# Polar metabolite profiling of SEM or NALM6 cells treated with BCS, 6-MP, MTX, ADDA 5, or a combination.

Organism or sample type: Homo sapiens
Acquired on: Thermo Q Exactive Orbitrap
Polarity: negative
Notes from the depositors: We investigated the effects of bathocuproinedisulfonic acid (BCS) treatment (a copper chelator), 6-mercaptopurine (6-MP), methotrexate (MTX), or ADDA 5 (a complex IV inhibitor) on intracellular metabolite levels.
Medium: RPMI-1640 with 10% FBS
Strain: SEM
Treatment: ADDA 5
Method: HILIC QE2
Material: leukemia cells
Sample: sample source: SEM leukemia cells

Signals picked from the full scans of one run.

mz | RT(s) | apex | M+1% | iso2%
429.935 | 276 | 1.1e6 | - | -
230.009 | 276 | 7.0e5 | - | -
176.985 | 278 | 2.6e6 | - | -
138.993 | 278 | 2.4e6 | - | -
246.985 | 278 | 2.3e6 | - | -
626.954 | 278 | 1.6e6 | - | -
258.019 | 278 | 1.6e6 | - | -
257.947 | 278 | 1.4e6 | - | -
151.995 | 278 | 1.2e6 | - | -
208.974 | 278 | 1.2e6 | - | -
140.052 | 278 | 1.2e6 | - | -
288.974 | 278 | 9.3e5 | - | -
121.001 | 279 | 3.7e6 | - | -
258.096 | 279 | 3.1e6 | - | -
212.018 | 279 | 2.7e6 | - | -
184.023 | 279 | 2.7e6 | - | -
129.021 | 279 | 2.6e6 | - | -
229.999 | 279 | 2.0e6 | - | -
147.016 | 279 | 1.7e6 | - | -
156.002 | 279 | 1.6e6 | - | -
138.944 | 279 | 1.5e6 | - | -
294.960 | 279 | 1.3e6 | - | -
293.968 | 279 | 1.1e6 | - | -
259.872 | 279 | 8.9e5 | - | -
177.002 | 279 | 7.6e5 | - | -
234.970 | 280 | 2.8e6 | - | -
302.966 | 280 | 3.6e5 | - | -
395.000 | 281 | 3.6e6 | - | -
258.004 | 281 | 3.3e6 | - | -
394.755 | 281 | 3.2e6 | - | -
259.866 | 281 | 1.1e6 | - | -
260.091 | 281 | 9.4e5 | - | -
272.002 | 281 | 8.2e5 | - | -
365.994 | 281 | 7.0e5 | - | -
396.174 | 281 | 6.4e5 | - | -
263.992 | 281 | 6.1e5 | - | -
367.006 | 281 | 4.7e5 | - | -
395.940 | 282 | 1.8e6 | - | -
321.985 | 282 | 1.5e6 | - | -
262.977 | 282 | 7.2e5 | - | -
382.947 | 282 | 4.1e5 | - | -
94.996 | 282 | 3.0e6 | - | -
262.982 | 283 | 2.5e6 | - | -
263.972 | 283 | 1.2e6 | - | -
246.969 | 283 | 8.8e5 | - | -
257.959 | 285 | 3.7e6 | - | -
307.000 | 285 | 3.5e6 | - | -
398.967 | 285 | 3.3e6 | - | -
338.958 | 285 | 3.3e6 | - | -
232.993 | 285 | 3.0e6 | - | -
235.978 | 285 | 2.4e6 | - | -
189.980 | 285 | 2.2e6 | - | -
156.960 | 285 | 2.1e6 | - | -
307.126 | 285 | 1.9e6 | - | -
260.968 | 285 | 1.9e6 | - | -
241.974 | 285 | 1.8e6 | - | -
247.977 | 285 | 1.7e6 | - | -
275.013 | 285 | 1.5e6 | - | -
174.015 | 285 | 1.4e6 | - | -
256.008 | 285 | 1.1e6 | - | -
218.991 | 285 | 9.9e5 | - | -
155.968 | 285 | 8.1e5 | - | -
174.003 | 286 | 3.4e6 | - | -
176.985 | 286 | 1.9e6 | - | -
229.998 | 286 | 1.6e6 | - | -
156.002 | 286 | 1.4e6 | - | -
217.983 | 286 | 1.3e6 | - | -
398.956 | 287 | 2.7e6 | - | -
259.966 | 287 | 2.5e6 | - | -
306.842 | 287 | 2.1e6 | - | -
307.009 | 287 | 1.8e6 | - | -
225.998 | 288 | 3.5e6 | - | -
154.982 | 288 | 3.3e6 | - | -
274.000 | 288 | 2.7e6 | - | -
261.948 | 288 | 2.6e6 | - | -
205.975 | 288 | 2.6e6 | - | -
206.991 | 288 | 2.6e6 | - | -
410.959 | 288 | 2.6e6 | - | -
200.014 | 288 | 2.1e6 | - | -
198.015 | 288 | 2.0e6 | - | -
243.990 | 288 | 1.7e6 | - | -
76.748 | 288 | 1.5e6 | - | -
152.986 | 288 | 1.5e6 | - | -
147.016 | 288 | 1.4e6 | - | -
161.037 | 288 | 1.2e6 | - | -
335.016 | 288 | 1.1e6 | - | -
229.977 | 289 | 2.2e6 | - | -
257.947 | 289 | 1.4e6 | - | -
286.971 | 289 | 5.7e5 | - | -
123.988 | 291 | 3.2e6 | - | -
232.986 | 291 | 2.9e6 | - | -
178.993 | 291 | 1.8e6 | - | -
201.982 | 292 | 3.0e6 | - | -
139.024 | 292 | 2.6e6 | - | -
139.031 | 292 | 1.4e6 | - | -
262.977 | 292 | 1.3e6 | - | -
188.985 | 294 | 3.4e6 | - | -
198.003 | 294 | 3.3e6 | - | -
173.008 | 294 | 2.7e6 | - | -
207.983 | 294 | 2.6e6 | - | -
197.007 | 294 | 1.1e6 | - | -
259.966 | 295 | 2.5e6 | - | -
338.958 | 295 | 2.0e6 | - | -
275.012 | 295 | 8.7e5 | - | -
177.980 | 295 | 3.7e6 | - | -
201.022 | 295 | 3.6e6 | - | -
98.743 | 295 | 3.4e6 | - | -
202.988 | 295 | 3.4e6 | - | -
112.988 | 295 | 3.3e6 | - | -
138.993 | 295 | 2.9e6 | - | -
398.955 | 295 | 2.8e6 | - | -
206.991 | 295 | 2.7e6 | - | -
321.985 | 295 | 2.3e6 | - | -
168.047 | 295 | 2.2e6 | - | -
219.983 | 295 | 1.6e6 | - | -
202.996 | 295 | 1.3e6 | - | -
178.988 | 295 | 1.3e6 | - | -
202.014 | 295 | 1.1e6 | - | -
246.969 | 295 | 8.6e5 | - | -
228.997 | 296 | 3.5e6 | 19 | -
167.989 | 296 | 1.9e6 | - | -
147.016 | 296 | 1.7e6 | - | -
176.018 | 296 | 1.5e6 | - | -
310.977 | 296 | 1.2e6 | - | -
174.100 | 296 | 1.2e6 | - | -
263.972 | 296 | 1.1e6 | - | -
259.871 | 296 | 9.3e5 | - | -
244.007 | 296 | 8.9e5 | - | -
230.082 | 298 | 7.7e5 | - | -
124.988 | 299 | 2.5e6 | - | -
258.998 | 299 | 1.9e6 | - | -
257.939 | 299 | 1.6e6 | - | -
138.944 | 299 | 1.2e6 | - | -
258.874 | 299 | 1.0e6 | - | -
229.894 | 299 | 6.8e5 | - | -
395.008 | 301 | 3.0e6 | - | -
307.000 | 301 | 2.4e6 | - | -
410.960 | 301 | 1.5e6 | - | -
286.971 | 301 | 9.1e5 | - | -
277.996 | 301 | 3.4e6 | - | -
321.985 | 301 | 3.2e6 | - | -
395.179 | 301 | 2.1e6 | - | -
153.990 | 301 | 1.9e6 | - | -
138.970 | 301 | 1.9e6 | - | -
82.996 | 301 | 1.7e6 | - | -
242.005 | 301 | 1.1e6 | - | -
205.983 | 302 | 1.0e6 | - | -
226.010 | 304 | 3.6e6 | - | -
243.990 | 304 | 2.4e6 | - | -
215.988 | 304 | 1.8e6 | - | -
259.963 | 304 | 1.8e6 | - | -
394.750 | 304 | 1.7e6 | - | -
202.014 | 304 | 1.5e6 | - | -
139.031 | 304 | 1.3e6 | - | -
140.991 | 304 | 1.3e6 | - | -
173.027 | 304 | 1.2e6 | - | -
199.991 | 304 | 8.4e5 | - | -
257.868 | 305 | 3.0e6 | - | -
450.007 | 305 | 1.8e6 | - | -
245.040 | 305 | 4.9e5 | - | -
227.012 | 306 | 5.6e5 | - | -
394.762 | 308 | 2.1e6 | - | -
274.000 | 308 | 1.4e6 | - | -
306.962 | 308 | 8.6e5 | - | -
286.971 | 308 | 5.7e5 | - | -
234.970 | 310 | 3.2e6 | - | -
232.994 | 310 | 3.0e6 | - | -
87.884 | 310 | 2.9e6 | - | -
235.978 | 310 | 2.9e6 | - | -
260.969 | 310 | 2.9e6 | - | -
228.997 | 310 | 2.7e6 | - | -
307.000 | 310 | 2.5e6 | - | -
364.991 | 310 | 2.1e6 | - | -
394.923 | 310 | 2.1e6 | - | -
138.982 | 310 | 1.8e6 | - | -
229.016 | 310 | 1.5e6 | - | -
492.932 | 310 | 1.4e6 | - | -
310.977 | 310 | 1.4e6 | - | -
151.995 | 310 | 1.3e6 | - | -
257.951 | 310 | 1.2e6 | - | -
275.012 | 310 | 1.2e6 | - | -
307.129 | 310 | 1.2e6 | - | -
258.015 | 310 | 1.2e6 | - | -
257.943 | 310 | 1.0e6 | - | -
229.896 | 310 | 9.0e5 | - | -
288.974 | 310 | 8.7e5 | - | -
176.018 | 310 | 8.6e5 | - | -
428.932 | 310 | 6.9e5 | - | -
277.944 | 311 | 2.8e6 | - | -
395.172 | 311 | 1.6e6 | - | -
108.005 | 311 | 1.4e6 | - | -
257.959 | 314 | 2.5e6 | - | -
257.951 | 314 | 1.5e6 | - | -
153.989 | 314 | 1.3e6 | - | -
352.981 | 314 | 1.2e6 | - | -
262.977 | 314 | 8.4e5 | - | -
378.969 | 314 | 5.1e5 | - | -
234.976 | 314 | 4.6e5 | - | -
625.950 | 315 | 3.4e6 | 31 | -
226.009 | 315 | 3.2e6 | - | -
225.998 | 315 | 2.5e6 | - | -
641.945 | 315 | 2.4e6 | 40 | -
243.990 | 315 | 2.3e6 | - | -
257.955 | 315 | 2.1e6 | - | -
395.180 | 315 | 2.1e6 | - | -
310.977 | 315 | 1.7e6 | - | -
258.023 | 315 | 1.3e6 | - | -
274.000 | 315 | 1.2e6 | - | -
364.991 | 315 | 1.2e6 | - | -
263.971 | 315 | 1.2e6 | - | -
263.992 | 315 | 9.7e5 | - | -
244.007 | 315 | 8.9e5 | - | -
258.874 | 315 | 7.6e5 | - | -
205.983 | 315 | 6.7e5 | - | -
493.936 | 315 | 6.5e5 | - | -
258.091 | 317 | 3.3e6 | - | -
398.956 | 317 | 2.9e6 | - | -
261.213 | 317 | 2.6e6 | - | -
395.939 | 317 | 2.2e6 | - | -
321.985 | 317 | 2.0e6 | - | -
379.978 | 317 | 8.2e5 | - | -
335.016 | 317 | 4.5e5 | - | -
289.983 | 317 | 4.0e5 | - | -
292.965 | 317 | 3.7e5 | - | -
338.959 | 317 | 3.1e5 | - | -
322.979 | 317 | 2.5e5 | - | -
258.095 | 318 | 3.1e6 | - | -
229.002 | 318 | 2.1e5 | - | -
229.959 | 320 | 3.2e6 | - | -
257.959 | 320 | 2.8e6 | - | -
213.983 | 320 | 2.4e6 | - | -
258.969 | 320 | 2.1e6 | - | -
229.999 | 320 | 1.4e6 | - | -
352.980 | 320 | 1.1e6 | - | -
275.012 | 320 | 8.9e5 | - | -
257.947 | 320 | 7.6e5 | - | -
246.969 | 320 | 5.1e5 | - | -
257.542 | 320 | 5.1e5 | - | -
246.976 | 320 | 3.6e5 | - | -
475.002 | 321 | 6.4e5 | - | -
286.971 | 321 | 7.1e5 | - | -
410.959 | 321 | 6.8e5 | - | -
242.005 | 321 | 6.7e5 | - | -
226.009 | 322 | 3.4e6 | - | -
256.974 | 322 | 3.0e6 | - | -
261.215 | 322 | 3.0e6 | - | -
277.975 | 322 | 3.0e6 | - | -
321.985 | 322 | 2.6e6 | - | -
277.995 | 322 | 1.9e6 | - | -
398.956 | 322 | 1.9e6 | - | -
364.992 | 322 | 1.7e6 | - | -
345.000 | 322 | 4.4e5 | - | -
322.979 | 322 | 3.0e5 | - | -
426.937 | 323 | 2.9e6 | - | -
492.932 | 323 | 2.8e6 | - | -
146.008 | 323 | 9.6e5 | - | -
398.956 | 326 | 3.2e6 | - | -
394.764 | 326 | 2.2e6 | - | -
154.997 | 326 | 1.9e6 | - | -
450.008 | 327 | 3.7e5 | - | -
389.002 | 327 | 1.9e5 | - | -
121.000 | 327 | 3.6e6 | - | -
261.973 | 327 | 3.4e6 | - | -
174.003 | 327 | 2.9e6 | - | -
198.003 | 327 | 2.9e6 | - | -
202.988 | 327 | 2.9e6 | - | -
228.997 | 327 | 2.9e6 | - | -
184.023 | 327 | 2.5e6 | - | -
123.996 | 327 | 2.5e6 | - | -
168.047 | 327 | 2.4e6 | - | -
207.983 | 327 | 2.3e6 | - | -
235.977 | 327 | 2.1e6 | - | -
148.995 | 327 | 1.6e6 | - | -
259.963 | 327 | 1.4e6 | - | -
263.972 | 327 | 7.9e5 | - | -
288.974 | 327 | 7.5e5 | - | -
242.005 | 328 | 1.1e6 | - | -
286.971 | 328 | 8.9e5 | - | -
489.019 | 328 | 2.3e5 | - | -
134.008 | 329 | 3.6e6 | - | -
112.988 | 329 | 3.4e6 | - | -
164.990 | 329 | 2.5e6 | - | -
241.974 | 329 | 2.0e6 | - | -
108.004 | 329 | 1.5e6 | - | -
259.966 | 329 | 1.2e6 | - | -
164.019 | 329 | 1.2e6 | - | -
244.007 | 329 | 8.8e5 | - | -
406.017 | 329 | 7.5e5 | - | -
184.962 | 330 | 2.0e6 | - | -
275.972 | 331 | 3.6e6 | - | -
641.945 | 331 | 3.5e6 | - | -
625.951 | 331 | 2.3e6 | 49 | -
241.975 | 331 | 1.7e6 | - | -
289.983 | 331 | 1.3e6 | - | -
263.992 | 331 | 1.2e6 | - | -
227.013 | 331 | 1.0e6 | - | -
261.215 | 333 | 2.4e6 | - | -
364.991 | 334 | 3.2e6 | - | -
310.977 | 334 | 1.3e6 | - | -
134.008 | 336 | 2.9e6 | - | -
198.002 | 336 | 2.8e6 | - | -
225.997 | 336 | 2.7e6 | - | -
394.922 | 336 | 2.7e6 | - | -
153.993 | 336 | 2.5e6 | - | -
257.955 | 336 | 2.4e6 | - | -
168.046 | 336 | 2.3e6 | - | -
173.007 | 336 | 2.2e6 | - | -
206.991 | 336 | 2.2e6 | - | -
87.996 | 336 | 2.2e6 | - | -
234.970 | 336 | 2.2e6 | - | -
260.968 | 336 | 2.1e6 | - | -
200.014 | 336 | 2.0e6 | - | -
215.988 | 336 | 1.8e6 | - | -
138.970 | 336 | 1.8e6 | - | -
307.009 | 336 | 1.7e6 | - | -
307.126 | 336 | 1.5e6 | - | -
241.974 | 336 | 1.4e6 | - | -
306.839 | 336 | 1.4e6 | - | -
156.002 | 336 | 1.1e6 | - | -
286.971 | 336 | 6.7e5 | - | -
185.970 | 337 | 3.6e6 | - | -
94.996 | 337 | 3.1e6 | - | -
138.993 | 337 | 2.5e6 | - | -
78.906 | 337 | 2.1e6 | - | -
164.990 | 337 | 1.9e6 | - | -
153.991 | 337 | 1.6e6 | - | -
164.019 | 337 | 1.3e6 | - | -
242.005 | 337 | 9.3e5 | - | -
157.012 | 337 | 8.5e5 | - | -
321.985 | 338 | 3.5e6 | - | -
277.996 | 338 | 3.5e6 | - | -
398.956 | 338 | 3.0e6 | - | -
306.971 | 338 | 2.7e6 | - | -
230.995 | 338 | 1.3e6 | - | -
181.992 | 339 | 3.0e6 | - | -
112.988 | 339 | 2.8e6 | - | -
201.022 | 339 | 2.4e6 | - | -
153.989 | 339 | 1.4e6 | - | -
151.995 | 339 | 1.3e6 | - | -
184.962 | 339 | 1.2e6 | - | -
153.947 | 339 | 1.0e6 | - | -
259.966 | 339 | 1.0e6 | - | -
259.963 | 339 | 1.0e6 | - | -
243.991 | 340 | 2.9e6 | - | -
138.991 | 340 | 2.9e6 | - | -
205.975 | 340 | 2.4e6 | - | -
154.997 | 340 | 2.2e6 | - | -
176.985 | 340 | 1.8e6 | - | -
126.969 | 340 | 1.8e6 | - | -
76.748 | 340 | 1.7e6 | - | -
184.023 | 340 | 1.6e6 | - | -
198.015 | 340 | 1.6e6 | - | -
202.996 | 340 | 1.4e6 | - | -
156.997 | 340 | 1.3e6 | - | -
288.974 | 340 | 1.2e6 | - | -
154.048 | 340 | 1.2e6 | - | -
289.982 | 340 | 1.2e6 | - | -
256.008 | 340 | 1.0e6 | - | -
218.975 | 340 | 9.0e5 | - | -
258.020 | 340 | 8.0e5 | - | -
230.003 | 340 | 7.6e5 | - | -
475.002 | 341 | 3.2e6 | - | -
257.947 | 342 | 9.6e5 | - | -
247.977 | 345 | 1.2e6 | - | -
244.007 | 345 | 1.2e6 | - | -
310.977 | 345 | 1.1e6 | - | -
260.096 | 345 | 7.4e5 | - | -
242.005 | 345 | 6.9e5 | - | -
395.176 | 346 | 3.5e6 | - | -
277.975 | 346 | 3.3e6 | - | -
123.996 | 346 | 2.3e6 | - | -
228.997 | 346 | 2.0e6 | - | -
243.985 | 346 | 1.4e6 | - | -
139.031 | 346 | 1.2e6 | - | -
140.991 | 346 | 1.1e6 | - | -
108.004 | 346 | 9.6e5 | - | -
246.969 | 346 | 8.3e5 | - | -
321.985 | 347 | 2.5e6 | - | -
243.991 | 349 | 2.8e6 | - | -
154.997 | 349 | 2.7e6 | - | -
758.969 | 349 | 2.4e6 | - | -
306.844 | 349 | 1.9e6 | - | -
307.009 | 349 | 1.8e6 | - | -
164.019 | 349 | 1.4e6 | - | -
156.002 | 349 | 1.4e6 | - | -
245.015 | 349 | 1.3e6 | - | -
154.049 | 349 | 1.3e6 | - | -
586.993 | 349 | 1.1e6 | - | -
88.106 | 349 | 9.6e5 | - | -
230.009 | 349 | 9.2e5 | - | -
201.997 | 349 | 6.3e5 | - | -
302.016 | 349 | 4.7e5 | - | -
269.039 | 350 | 3.2e6 | - | -
258.088 | 350 | 3.0e6 | - | -
398.956 | 350 | 2.4e6 | - | -
362.993 | 350 | 2.3e6 | - | -
395.940 | 350 | 1.9e6 | - | -
364.991 | 350 | 1.8e6 | - | -
413.084 | 350 | 1.7e6 | - | -
625.950 | 350 | 1.6e6 | - | -
